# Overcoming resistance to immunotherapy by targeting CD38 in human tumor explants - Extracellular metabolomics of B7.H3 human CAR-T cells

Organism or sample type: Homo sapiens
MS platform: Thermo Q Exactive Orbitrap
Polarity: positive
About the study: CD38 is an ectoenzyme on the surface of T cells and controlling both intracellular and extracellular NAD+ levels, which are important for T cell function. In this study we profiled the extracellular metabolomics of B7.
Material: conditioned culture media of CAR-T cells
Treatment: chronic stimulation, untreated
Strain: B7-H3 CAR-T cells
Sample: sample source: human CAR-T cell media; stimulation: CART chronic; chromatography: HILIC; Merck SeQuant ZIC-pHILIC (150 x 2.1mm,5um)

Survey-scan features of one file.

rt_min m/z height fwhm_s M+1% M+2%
0.22 85.076 2.8e6 5 - -
0.22 98.071 2.1e6 6 - -
0.22 103.087 1.3e6 5 - -
0.22 101.071 9.8e5 6 - -
0.22 126.103 8.0e5 5 - -
0.22 153.114 3.9e5 5 - -
0.22 87.092 3.7e5 7 - -
0.24 137.082 2.1e6 5 7 -
0.24 117.066 5.4e5 5 - -
0.24 155.093 5.4e5 5 - -
0.24 194.104 3.9e5 5 - -
0.24 141.077 3.9e5 5 - -
0.24 209.104 3.8e5 5 - -
0.24 232.119 3.8e5 5 - -
0.24 197.104 3.6e5 6 - -
0.24 178.098 3.5e5 5 - -
0.38 154.990 5.3e5 10 - -
0.42 85.076 7.8e5 11 - -
0.42 103.087 4.1e5 10 - -
0.72 73.076 3.4e6 5 4 -
0.72 98.071 2.7e6 7 - -
0.72 101.071 1.1e6 7 - -
0.72 97.076 1.0e6 7 - -
1.11 175.098 6.5e5 6 - -
1.11 202.109 5.1e5 7 - -
1.11 211.181 4.5e5 85 - -
1.11 232.119 3.5e5 6 - -
1.13 137.082 2.1e6 6 6 -
1.13 125.082 1.6e6 6 - -
1.13 151.098 1.2e6 6 - -
1.13 136.087 1.0e6 6 - -
1.13 179.093 9.5e5 8 10 -
1.13 149.082 9.0e5 8 - -
1.13 193.109 8.1e5 6 - -
1.13 123.067 6.3e5 7 - -
1.13 126.103 5.6e5 14 - -
1.13 155.093 5.4e5 7 - -
1.13 164.093 5.4e5 7 - -
1.13 169.109 4.7e5 6 - -
1.13 220.119 4.6e5 6 - -
1.13 191.093 4.5e5 8 - -
1.13 178.109 4.2e5 7 - -
1.13 150.103 4.2e5 6 - -
1.13 205.109 4.0e5 8 - -
1.13 206.104 3.8e5 6 - -
1.13 141.077 3.5e5 7 - -
1.13 197.104 3.5e5 7 - -
1.13 194.104 3.3e5 8 - -
1.15 85.076 2.2e6 5 - -
1.15 103.087 9.9e5 5 - -
1.43 130.159 2.4e6 33 - -
1.45 85.076 8.2e5 5 - -
1.53 144.982 6.5e5 96 - -
1.59 137.082 2.5e6 5 - -
1.59 167.093 8.5e5 6 - -
1.59 155.093 8.4e5 5 - -
1.59 170.093 8.3e5 5 - -
1.59 117.066 7.3e5 5 - -
1.59 169.108 6.4e5 7 - -
1.59 145.097 5.6e5 5 - -
1.59 208.119 5.5e5 5 - -
1.59 194.104 5.5e5 7 - -
1.59 206.104 5.0e5 5 - -
1.59 232.119 4.9e5 6 - -
1.59 413.267 4.9e5 9 27 -
1.59 141.077 4.7e5 5 - -
1.59 197.103 4.4e5 6 - -
1.59 209.103 4.4e5 6 - -
1.59 131.082 4.1e5 5 - -
1.59 217.120 3.9e5 7 - -
1.59 142.061 3.7e5 5 - -
1.59 195.088 3.5e5 5 - -
1.59 183.088 3.2e5 5 - -
1.59 211.119 3.2e5 5 - -
1.61 654.332 2.8e6 10 38 8
1.61 663.454 1.8e6 12 48 12
1.61 638.337 1.1e6 10 35 -
1.61 637.305 6.8e5 10 41 -
1.61 554.176 6.3e5 10 49 34
1.61 934.641 5.8e5 10 57 -
1.61 621.311 5.8e5 8 36 -
1.61 702.214 5.2e5 10 - -
1.61 801.553 4.6e5 10 62 -
1.61 531.275 4.4e5 10 35 -
1.61 776.232 4.3e5 12 69 50
1.63 680.480 1.8e6 12 46 12
1.63 806.570 1.1e6 13 - -
1.63 684.203 7.8e5 12 56 47
1.63 371.101 7.0e5 13 28 21
1.63 832.586 6.6e5 13 60 -
1.63 610.184 5.1e5 10 56 48
1.63 548.302 4.6e5 10 49 -
1.63 381.298 4.5e5 19 - -
1.63 703.214 3.8e5 10 69 31
1.65 760.585 2.4e6 15 - -
1.65 808.585 2.3e6 12 52 -
1.65 786.601 2.2e6 15 52 -
1.65 119.085 2.1e6 3 - -
1.65 628.183 1.8e6 13 32 20
1.65 834.601 1.2e6 14 - -
